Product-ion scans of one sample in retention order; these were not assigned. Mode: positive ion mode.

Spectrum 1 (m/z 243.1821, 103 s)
81.0721:19 84.0820:14 95.0870:4 102.0926:100 103.0937:4 123.1172:26 128.1066:12

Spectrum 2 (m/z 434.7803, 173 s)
102.0917:43 123.1159:21 145.0501:18 202.1061:100 203.1108:17 228.1211:15 284.1837:9 324.2194:10 402.2105:9 434.7817:9

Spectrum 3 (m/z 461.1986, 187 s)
89.0602:3 133.0858:2 459.1819:34 461.1991:100

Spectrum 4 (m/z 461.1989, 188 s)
202.1028:4 459.1185:4 459.1828:45 461.1993:100

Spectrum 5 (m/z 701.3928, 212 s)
129.1014:5 644.0101:12 701.3972:100

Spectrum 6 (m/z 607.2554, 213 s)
605.8887:10 606.3732:5 607.1703:5 607.2558:100

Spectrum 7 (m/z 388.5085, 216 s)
150.0926:5 178.1176:23 196.1315:6 202.1056:13 205.1298:100 206.1345:28

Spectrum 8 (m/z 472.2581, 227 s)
89.0613:9 102.0920:9 123.1163:7 133.0864:7 177.1121:6 202.1101:6 469.2486:17 469.3292:6 469.7468:13 472.2588:100

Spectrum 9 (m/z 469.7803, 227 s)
89.0617:100 102.0930:41 123.1172:45 133.0853:93 144.0775:33 166.0886:25 177.1115:91 202.1125:22 218.0968:29 419.2168:23

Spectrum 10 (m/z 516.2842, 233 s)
89.0631:4 133.0862:6 144.0798:4 177.1091:4 221.1358:4 513.2710:8 513.7767:6 514.2435:4 516.2835:100

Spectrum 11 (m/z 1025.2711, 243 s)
120.0712:11 171.1143:10 185.1625:11 199.1045:24 213.1598:10 221.1135:13 318.1646:100 319.1700:16 465.2285:13 1025.2792:13

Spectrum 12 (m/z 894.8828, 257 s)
129.1021:62 136.0753:29 159.0903:39 166.0612:52 220.1078:38 237.1337:100 350.2174:36 425.7136:38 518.7755:26 850.4224:44

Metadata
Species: Mus musculus
Mass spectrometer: impact
Preparation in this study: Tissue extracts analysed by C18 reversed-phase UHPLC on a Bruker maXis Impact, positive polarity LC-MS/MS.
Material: cervix
Treatment: GBS colonization
Method: C18 RP-UHPLC positive maXis Impact
